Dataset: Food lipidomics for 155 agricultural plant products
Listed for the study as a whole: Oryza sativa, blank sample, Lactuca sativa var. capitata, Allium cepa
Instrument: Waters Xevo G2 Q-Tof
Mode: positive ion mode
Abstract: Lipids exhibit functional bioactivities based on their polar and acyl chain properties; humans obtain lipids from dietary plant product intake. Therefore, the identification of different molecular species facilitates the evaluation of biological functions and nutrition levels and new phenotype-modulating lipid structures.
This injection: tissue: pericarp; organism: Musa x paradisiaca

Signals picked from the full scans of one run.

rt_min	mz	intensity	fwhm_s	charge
7.20	823.658	4.0e2	7	-
7.20	698.636	3.3e2	7	-
7.21	559.541	1.3e3	4	1
7.21	726.651	7.9e2	9	-
7.21	894.737	7.9e2	4	-
7.21	762.650	6.2e2	5	-
7.22	748.679	1.7e3	4	-
7.22	533.536	4.3e2	2	-
7.22	199.167	3.6e2	4	-
7.23	879.737	5.1e2	3	-
7.23	670.594	4.5e2	2	-
7.23	535.435	4.4e2	4	-
7.23	667.576	3.0e2	2	-
7.24	630.577	6.2e2	4	-
7.24	299.280	5.1e2	6	-
7.24	669.575	4.1e2	2	-
7.24	628.606	3.5e2	3	-
7.25	761.635	1.6e3	2	-
7.25	559.548	1.2e3	6	-
7.25	602.559	7.8e2	2	-
7.25	171.150	7.0e2	7	-
7.25	918.741	6.8e2	2	-
7.25	750.669	6.1e2	4	-
7.25	338.349	6.0e2	2	-
7.25	854.697	5.9e2	6	-
7.25	699.647	4.1e2	4	-
7.25	652.559	3.7e2	3	-
7.25	855.723	3.3e2	6	-
7.25	878.722	9.8e2	4	-
7.25	629.571	6.8e2	3	-
7.25	898.734	6.7e2	10	-
7.25	129.102	6.0e2	2	-
7.25	883.729	5.4e2	2	-
7.25	894.756	4.2e2	2	-
7.25	792.704	3.8e2	2	-
7.25	912.754	3.6e2	4	-
7.26	780.628	1.3e3	4	-
7.26	778.738	6.0e2	3	-
7.26	669.604	3.9e2	5	-
7.26	914.770	3.3e2	2	-
7.26	698.624	3.0e2	2	-
7.26	764.677	1.6e3	2	-
7.26	693.643	1.2e3	3	-
7.26	510.526	9.8e2	3	-
7.26	427.366	7.5e2	3	-
7.26	716.520	6.6e2	2	-
7.26	879.712	6.4e2	5	-
7.26	670.615	6.1e2	2	-
7.26	884.742	6.0e2	4	-
7.26	156.136	4.9e2	2	-
7.26	628.557	1.2e3	3	-
7.26	910.739	6.6e2	3	1
7.26	869.755	5.7e2	4	-
7.26	392.286	5.3e2	6	-
7.26	852.768	3.6e2	1	-
7.27	882.740	1.7e3	5	-
7.27	881.733	1.3e3	4	-
7.27	685.593	8.2e2	6	-
7.27	741.632	8.0e2	4	-
7.27	778.720	7.0e2	3	-
7.27	742.649	6.4e2	3	-
7.27	125.109	4.0e2	7	-
7.27	533.414	3.2e2	4	-
7.27	407.366	1.1e3	5	-
7.27	170.133	7.0e2	2	-
7.27	714.496	6.7e2	3	-
7.27	898.713	5.8e2	4	-
7.27	219.176	4.7e2	2	-
7.27	111.091	4.1e2	15	-
7.27	766.707	3.9e2	2	-
7.27	956.782	3.8e2	3	-
7.27	694.665	3.0e2	2	-
7.27	846.668	3.0e2	2	-
7.27	856.718	2.9e2	5	-
7.28	762.630	1.6e3	2	-
7.28	764.687	1.5e3	3	1
7.28	183.148	5.2e2	4	-
7.28	879.753	3.6e2	2	-
7.28	720.674	3.4e2	4	-
7.28	815.681	2.8e2	2	-
7.29	780.635	1.1e3	5	-
7.29	763.659	8.8e2	4	-
7.29	868.742	6.4e2	3	-
7.29	725.597	6.0e2	2	1
7.29	843.720	5.9e2	3	-
7.29	688.483	5.5e2	2	-
7.29	635.533	4.7e2	2	-
7.29	956.813	2.8e2	3	-
7.29	628.593	8.5e2	4	-
7.29	710.648	6.6e2	3	-
7.29	982.271	6.4e2	3	-
7.29	171.143	5.9e2	2	-
7.29	724.659	5.5e2	2	-
7.29	725.628	4.9e2	6	-
7.29	693.626	4.5e2	2	-
7.29	914.760	3.7e2	2	1
7.29	724.616	3.6e2	3	-
7.29	729.690	3.4e2	3	-
7.29	669.584	3.1e2	3	-
7.30	758.578	5.4e2	3	-
